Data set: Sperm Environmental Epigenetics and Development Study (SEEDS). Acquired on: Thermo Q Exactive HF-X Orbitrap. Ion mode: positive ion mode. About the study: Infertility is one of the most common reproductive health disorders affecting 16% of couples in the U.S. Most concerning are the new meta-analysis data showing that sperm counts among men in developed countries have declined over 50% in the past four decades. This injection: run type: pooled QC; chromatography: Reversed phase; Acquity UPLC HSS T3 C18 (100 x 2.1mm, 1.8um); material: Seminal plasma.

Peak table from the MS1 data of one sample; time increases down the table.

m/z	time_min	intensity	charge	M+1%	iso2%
84.9598	3.28	9.9e6	-	-	-
406.7076	3.28	8.4e6	-	-	-
159.0133	3.28	5.4e6	-	-	-
104.9635	3.28	5.1e6	-	-	-
181.9873	3.28	3.2e6	-	-	-
139.0731	3.28	1.9e6	-	-	-
83.0216	3.28	1.8e6	-	-	-
162.9893	3.28	1.1e6	-	-	-
175.9886	3.28	1.1e6	-	-	-
171.0336	3.28	9.9e5	-	-	-
498.2423	3.30	4.8e6	-	-	-
497.9913	3.30	4.8e6	2	51	-
310.1760	3.30	1.4e6	-	-	-
103.0544	3.33	2.2e7	-	-	-
262.1648	3.33	9.6e6	-	-	-
107.0490	3.33	4.5e6	-	-	-
238.4625	3.35	3.3e6	-	-	-
166.0988	3.36	1.7e7	-	-	-
93.0700	3.36	1.5e7	-	-	-
189.0715	3.36	1.5e7	-	-	-
165.9519	3.36	1.5e7	-	-	-
94.0414	3.36	1.3e7	-	-	-
109.0649	3.36	1.3e7	-	-	-
166.0721	3.36	1.3e7	-	-	-
79.0542	3.36	1.2e7	-	-	-
166.0931	3.36	1.2e7	-	-	-
119.0730	3.36	1.2e7	-	-	-
135.0805	3.36	1.1e7	-	-	-
102.0464	3.36	9.8e6	-	-	-
118.0652	3.36	9.7e6	-	-	-
166.0955	3.36	9.4e6	-	-	-
121.0648	3.36	9.0e6	-	-	-
132.0526	3.36	9.0e6	-	-	-
105.0699	3.36	7.4e6	-	-	-
108.0525	3.36	6.1e6	-	-	-
103.0558	3.36	4.4e6	-	-	-
250.0386	3.36	4.0e6	-	-	-
103.0563	3.36	3.1e6	-	-	-
266.0109	3.36	3.1e6	-	-	-
165.5497	3.36	1.5e6	-	-	-
210.0502	3.38	1.9e7	-	-	-
166.0917	3.38	1.9e7	-	-	-
166.0995	3.38	1.4e7	-	-	-
166.1253	3.38	8.3e6	2	16	-
150.9690	3.43	1.3e7	-	-	-
140.0683	3.43	4.1e6	-	-	-
176.9846	3.43	1.7e6	-	-	-
83.0216	3.43	1.6e6	-	-	-
178.9638	3.43	1.2e6	-	-	-
164.9847	3.45	2.3e7	-	-	-
163.9767	3.45	1.7e7	-	-	-
148.9759	3.45	1.2e6	-	-	-
111.0234	3.45	9.9e5	-	-	-
212.0917	3.48	2.6e6	-	-	-
143.0340	3.48	1.3e6	-	-	-
187.1078	3.48	1.1e6	-	-	-
113.1074	3.48	9.7e5	-	-	-
408.6903	3.50	8.4e6	2	32	-
149.0123	3.52	1.1e7	-	-	-
113.0345	3.52	6.6e6	-	-	-
466.9708	3.52	4.0e6	-	-	-
467.2215	3.52	3.9e6	-	-	-
161.0122	3.52	2.5e6	-	-	-
100.0757	3.55	2.4e7	-	-	-
564.9122	3.55	6.6e6	3	81	-
282.8153	3.55	2.4e6	-	-	-
423.7195	3.55	1.4e6	-	-	-
115.0391	3.55	1.1e6	-	-	-
424.4371	3.55	1.0e6	-	-	-
245.0955	3.57	1.1e6	-	-	-
504.2464	3.60	2.2e7	3	71	-
862.9326	3.60	1.6e7	2	92	-
187.1442	3.60	8.3e6	-	-	-
441.4562	3.60	5.9e6	2	42	-
445.4490	3.60	5.5e6	2	39	-
441.7071	3.60	5.3e6	-	-	-
582.9512	3.60	4.9e6	3	87	-
445.6996	3.60	3.7e6	-	-	-
588.2727	3.60	2.5e6	-	-	-
215.1391	3.60	2.4e6	-	-	-
593.5962	3.60	2.3e6	-	-	-
445.1975	3.60	1.8e6	-	-	-
351.6981	3.62	1.5e7	-	-	-
377.1798	3.62	5.5e6	2	29	-
85.0284	3.62	4.8e6	-	-	-
173.0800	3.62	2.8e6	-	-	-
254.1362	3.65	8.3e6	-	-	-
502.5711	3.65	5.4e6	3	72	-
181.0642	3.65	3.8e6	-	-	-
377.4305	3.65	3.1e6	-	-	-
122.0965	3.65	1.9e6	-	-	-
105.0700	3.65	1.4e6	-	-	-
164.9846	3.67	2.5e7	-	-	-
149.0123	3.67	1.3e7	-	-	-
100.0757	3.67	1.3e7	-	-	-
170.0449	3.67	8.9e6	-	-	-
102.9704	3.67	8.3e6	-	-	-
122.0578	3.69	2.0e7	-	-	-
118.1227	3.69	1.8e7	-	-	-
134.9965	3.69	1.4e7	-	-	-
569.9186	3.69	6.1e6	-	-	-
427.6904	3.69	2.9e6	-	-	-
570.2531	3.69	2.7e6	-	-	-
175.9885	3.69	1.2e6	-	-	-
643.9557	3.72	1.1e7	-	-	-
644.2898	3.72	5.9e6	-	-	-
155.0316	3.72	5.0e6	-	-	-
432.7167	3.72	2.7e6	-	-	-
127.0504	3.72	1.9e6	-	-	-
133.0497	3.72	1.1e6	-	-	-
173.0809	3.74	2.4e7	-	-	-
233.1520	3.74	1.0e7	-	-	-
254.1362	3.74	9.1e6	-	-	-
144.1020	3.74	7.9e6	-	-	-
100.1122	3.74	1.7e6	-	-	-
691.3394	3.74	1.4e6	-	-	-
195.0629	3.74	1.3e6	-	-	-
353.1873	3.76	2.8e7	-	-	-
655.9747	3.76	1.9e7	3	90	-
492.9844	3.76	1.6e7	-	-	-
393.9874	3.76	1.5e7	-	-	-
394.1880	3.76	1.3e7	-	-	-
461.2283	3.76	1.0e7	3	74	-
584.5974	3.76	8.4e6	3	78	-
394.3885	3.76	8.1e6	-	-	-
422.1981	3.76	5.0e6	2	41	-
575.9517	3.76	4.0e6	3	80	-
394.5887	3.76	2.5e6	-	-	-
187.1442	3.76	2.1e6	-	-	-
438.9502	3.76	1.9e6	-	-	-
438.6996	3.76	1.9e6	-	-	-
316.4979	3.76	1.8e6	3	89	-
432.9676	3.76	1.3e6	-	-	-
328.1390	3.76	1.2e6	-	-	-
504.5743	3.76	9.3e5	3	113	-
132.9584	3.78	1.5e7	1	3	-
136.0758	3.78	1.5e7	-	-	-
182.0813	3.78	1.1e7	-	-	-
123.0442	3.78	9.0e6	-	-	-
333.1056	3.78	4.8e6	-	-	-
91.0543	3.78	4.6e6	-	-	-
297.4944	3.78	3.6e6	-	-	-
95.0492	3.78	3.0e6	-	-	-
121.0649	3.78	1.1e6	-	-	-
501.9706	3.78	1.0e6	-	-	-
205.0892	3.81	1.7e7	1	9	-
149.0266	3.81	5.2e6	-	-	-
281.0138	3.81	5.2e6	-	-	-
111.0109	3.81	5.2e6	-	-	-
159.0474	3.81	4.9e6	-	-	-
125.0267	3.81	3.6e6	-	-	-
133.0320	3.81	3.0e6	-	-	-
192.0731	3.81	3.0e6	-	-	-
265.0415	3.81	2.3e6	-	-	-
163.0422	3.81	2.2e6	-	-	-
280.0060	3.81	1.5e6	-	-	-
249.0842	3.81	1.3e6	-	-	-
265.0503	3.81	1.3e6	-	-	-
173.0630	3.81	1.2e6	-	-	-
327.0194	3.81	1.0e6	-	-	-
303.0374	3.81	9.6e5	-	-	-
486.4717	3.83	2.0e7	2	62	-
486.7225	3.83	2.0e7	-	-	-
250.0762	3.83	9.1e6	1	24	-
648.2936	3.83	7.2e6	3	96	-
263.0921	3.83	6.5e6	-	-	-
487.2240	3.83	3.9e6	-	-	-
470.4749	3.86	1.4e7	2	53	-
470.7256	3.86	1.3e7	-	-	-
627.2986	3.86	3.3e6	-	-	-
325.6846	3.88	8.2e6	-	-	-
161.0122	3.88	2.4e6	-	-	-
471.2325	3.88	2.1e6	3	110	-
129.1023	3.91	1.8e6	-	-	-
391.9577	3.91	1.1e6	-	-	-
201.1235	3.93	1.4e7	-	-	-
229.1184	3.93	3.2e6	-	-	-
314.1823	3.93	3.1e6	-	-	-
113.1074	3.93	1.6e6	-	-	-
798.8850	3.93	1.6e6	2	100	-
141.0523	3.93	1.4e6	-	-	-
124.0395	3.93	1.1e6	-	-	-
116.9860	3.95	2.5e7	-	-	-
358.1651	3.95	1.5e7	3	55	-
532.9259	3.95	8.2e6	3	79	-
155.0680	3.95	2.6e6	-	-	-
133.0347	3.95	1.8e6	-	-	-
183.0630	3.95	1.3e6	-	-	-
164.9846	3.97	2.8e7	-	-	-
429.1221	3.97	1.7e7	-	-	-
104.1071	3.97	1.5e7	-	-	-
150.9690	3.97	1.1e7	-	-	-
140.0683	3.97	4.4e6	-	-	-
83.0216	3.97	1.8e6	-	-	-
149.0123	4.00	1.7e7	-	-	-
355.5158	4.00	1.3e7	-	-	-
171.0629	4.00	4.3e6	-	-	-
162.9914	4.00	2.7e6	-	-	-
132.9584	4.02	1.5e7	-	-	-
413.2234	4.05	2.8e7	2	40	-
413.4741	4.05	2.4e7	-	-	-
318.1911	4.05	2.5e6	-	-	-
320.2067	4.05	2.1e6	-	-	-
447.2321	4.07	7.9e6	-	-	-
201.1234	4.07	3.8e6	-	-	-
213.0983	4.07	2.1e6	-	-	-
494.9111	4.10	2.6e7	3	76	-
268.2145	4.10	1.4e7	2	28	-
438.9865	4.10	4.7e6	-	-	-
741.8635	4.10	4.0e6	2	80	-
439.2372	4.10	3.8e6	-	-	-
452.4575	4.10	3.5e6	-	-	-
535.4223	4.10	3.4e6	-	-	-
488.2401	4.10	9.9e5	-	-	-
102.9703	4.15	6.3e6	-	-	-
235.0802	4.15	3.8e6	-	-	-
332.4138	4.15	2.5e6	-	-	-
442.8830	4.15	2.0e6	3	68	-
431.4838	4.15	2.0e6	-	-	-
332.6646	4.15	1.8e6	-	-	-
136.0758	4.17	1.4e7	1	9	-
301.1158	4.17	1.0e7	1	15	-
116.0707	4.17	6.8e6	-	-	-
91.0543	4.17	2.8e6	-	-	-
153.0524	4.17	1.1e6	-	-	-
149.0123	4.19	1.9e7	-	-	-
166.0864	4.19	4.4e6	-	-	-
621.9144	4.19	4.3e6	-	-	-
627.3165	4.19	3.8e6	-	-	-
622.1150	4.19	3.4e6	-	-	-
627.5172	4.19	3.2e6	-	-	-
627.1160	4.19	2.8e6	-	-	-
622.3154	4.19	2.7e6	-	-	-
621.7138	4.19	2.4e6	-	-	-
522.9316	4.19	2.4e6	3	56	-
290.1660	4.19	2.2e6	-	-	-
627.7178	4.19	1.9e6	-	-	-
378.7036	4.19	1.9e6	-	-	-
518.4300	4.19	1.9e6	-	-	-
523.0988	4.19	1.7e6	-	-	-
274.1649	4.19	1.5e6	-	-	-
472.2283	4.19	1.5e6	-	-	-
252.8048	4.19	1.3e6	-	-	-
518.2627	4.19	1.2e6	3	142	-
627.9181	4.19	1.1e6	-	-	-
622.5160	4.19	1.0e6	-	-	-
448.2282	4.19	9.3e5	-	-	-
116.9860	4.22	2.8e7	-	-	-
408.2069	4.22	2.6e7	-	-	-
134.9966	4.22	1.3e7	-	-	-
543.9407	4.22	1.3e7	-	-	-
249.0765	4.22	6.2e6	-	-	-
139.0731	4.22	4.0e6	-	-	-
120.9809	4.22	3.5e6	-	-	-
354.1719	4.22	2.4e6	-	-	-
354.4226	4.22	1.7e6	-	-	-
517.2441	4.24	9.3e6	-	-	-
157.0836	4.24	2.7e6	-	-	-
357.6928	4.27	1.1e7	2	30	-
357.9436	4.27	7.9e6	-	-	-
476.5883	4.27	7.4e6	-	-	-
413.2234	4.27	5.4e6	-	-	-
463.2264	4.27	1.0e6	-	-	-
694.3222	4.29	1.7e7	-	-	-
520.9936	4.29	1.6e7	-	-	-
521.2448	4.29	1.0e7	-	-	-
477.2419	4.32	5.7e6	-	-	-
194.1177	4.32	3.5e6	-	-	-
320.2067	4.32	2.2e6	-	-	-
233.0816	4.32	1.7e6	-	-	-
229.1134	4.34	1.9e7	-	-	-
353.1924	4.34	1.9e7	-	-	-
609.8076	4.34	1.6e7	2	62	-
217.1047	4.34	1.4e7	-	-	-
481.5444	4.34	9.4e6	3	69	-
486.8681	4.34	7.4e6	-	-	-
476.2227	4.34	6.7e6	-	-	-
361.4098	4.34	6.5e6	-	-	-
361.6608	4.34	4.9e6	-	-	-
342.8612	4.34	3.5e6	3	55	-
713.8309	4.34	3.4e6	-	-	-
78.0914	4.34	3.3e6	-	-	-
457.2187	4.34	1.2e6	-	-	-
513.7882	4.34	9.4e5	-	-	-
481.9987	4.36	5.6e6	-	-	-
482.2494	4.36	5.0e6	-	-	-
642.3293	4.36	3.8e6	3	99	-
350.1785	4.38	1.0e7	3	47	-
84.3808	4.38	6.6e6	-	-	-
516.7822	4.38	6.4e6	2	60	-
84.3816	4.38	4.2e6	-	-	-
84.4643	4.38	3.4e6	-	-	-
391.5473	4.38	2.4e6	3	47	-
355.1665	4.38	2.2e6	-	-	-
84.4652	4.38	2.1e6	-	-	-
386.2275	4.38	1.9e6	-	-	-
126.4455	4.38	1.4e6	-	-	-
524.7646	4.38	1.4e6	-	-	-
616.3069	4.41	1.2e7	3	89	-
355.5024	4.41	4.1e6	3	57	-
171.0632	4.41	4.0e6	-	-	-
466.9041	4.43	2.2e7	-	-	-
529.2378	4.43	1.8e7	-	-	-
350.6804	4.43	1.4e7	-	-	-
565.0136	4.43	4.0e6	2	62	-
565.2643	4.43	3.0e6	-	-	-
753.0155	4.43	1.4e6	3	96	-
639.7946	4.45	2.7e7	2	71	-
416.4135	4.47	2.7e7	-	-	-
227.0791	4.47	1.4e7	-	-	-
117.0572	4.47	6.6e6	-	-	-
91.0543	4.47	3.5e6	-	-	-
482.2449	4.52	2.2e7	2	59	-
482.4956	4.52	2.1e7	-	-	-
642.6576	4.52	1.4e7	3	97	-
458.5214	4.52	1.3e7	3	77	-
463.8452	4.52	7.9e6	-	-	-
74.2543	4.52	6.2e6	-	-	-
679.2965	4.52	5.8e6	2	69	-
463.5090	4.52	2.9e6	-	-	-
521.2394	4.52	2.7e6	-	-	-
571.2803	4.52	2.5e6	3	78	-
385.2558	4.52	2.2e6	-	-	-
520.9889	4.52	1.8e6	-	-	-
694.3163	4.52	1.8e6	3	101	-
116.0707	4.54	1.8e7	-	-	-
86.0965	4.56	9.9e6	-	-	-
409.5545	4.56	2.5e6	-	-	-
364.1877	4.56	1.9e6	-	-	-
444.8392	4.59	8.9e6	-	-	-
219.0541	4.59	4.1e6	-	-	-
445.2404	4.59	2.8e6	-	-	-
243.5677	4.61	2.4e7	-	-	-
343.1610	4.61	2.1e7	-	-	-
124.0394	4.61	1.9e7	-	-	-
434.2145	4.61	1.9e7	-	-	-
457.3021	4.61	6.2e6	-	-	-
99.0553	4.61	6.1e6	-	-	-
229.1193	4.61	2.0e6	-	-	-
156.1021	4.61	2.0e6	-	-	-
96.0444	4.61	1.6e6	-	-	-
229.1722	4.61	1.1e6	-	-	-
229.2184	4.63	1.1e6	-	-	-
149.0123	4.65	2.0e7	-	-	-
229.1613	4.65	7.2e6	-	-	-
229.1330	4.65	2.0e6	-	-	-
523.2482	4.65	1.8e6	-	-	-
527.4886	4.65	1.8e6	-	-	-
116.0731	4.65	9.9e5	-	-	-
117.0740	4.68	5.8e6	1	11	-
85.0284	4.68	2.2e6	-	-	-
87.0998	4.68	1.5e6	-	-	-
153.0523	4.68	1.3e6	-	-	-
113.0598	4.68	1.1e6	-	-	-
116.0726	4.68	9.9e5	-	-	-
323.8540	4.68	9.9e5	-	-	-
173.0289	4.70	1.6e7	-	-	-
549.2464	4.70	9.1e6	-	-	-
548.9955	4.70	7.4e6	2	72	-
230.1522	4.70	7.3e6	1	15	12
273.1184	4.70	2.7e6	-	-	-
229.3715	4.70	2.0e6	-	-	-
228.9370	4.70	1.5e6	-	-	-
70.0653	4.70	1.4e6	-	-	-
501.2662	4.70	1.3e6	-	-	-
115.0755	4.70	1.2e6	-	-	-
134.9965	4.73	1.1e7	-	-	-
229.1484	4.73	7.2e6	-	-	-
479.2842	4.73	4.6e6	1	25	-
127.0391	4.73	2.7e6	-	-	-
229.1345	4.73	1.9e6	-	-	-
229.1763	4.73	1.8e6	-	-	-
86.0964	4.75	2.5e7	-	-	-
229.1460	4.75	2.3e6	-	-	-
229.1672	4.75	1.2e6	-	-	-
277.6503	4.75	1.2e6	-	-	-
555.7927	4.78	9.7e6	-	-	-
556.0436	4.78	9.4e6	-	-	-
552.7503	4.78	7.7e6	-	-	-
552.4997	4.78	6.9e6	2	88	-
492.9025	4.78	6.6e6	-	-	-
433.1929	4.80	1.6e7	-	-	-
237.0793	4.80	4.0e6	1	10	10
201.1234	4.80	1.6e6	-	-	-
627.1154	4.80	9.3e5	-	-	-
149.0123	4.82	2.4e7	-	-	-
623.1155	4.82	4.0e6	-	-	-
622.9149	4.82	3.5e6	-	-	-
578.3029	4.82	2.2e6	-	-	-
623.3161	4.82	1.9e6	-	-	-
622.7147	4.82	1.8e6	-	-	-
778.3925	4.82	1.4e6	-	-	-
519.2643	4.82	1.1e6	-	-	-
623.5154	4.82	9.5e5	-	-	-
522.6671	4.85	2.0e7	-	-	-
653.0819	4.85	1.9e7	-	-	-
522.8676	4.85	1.8e7	-	-	-
522.4665	4.85	1.7e7	-	-	-
652.8313	4.85	1.3e7	2	116	-
541.2935	4.85	1.1e7	-	-	-
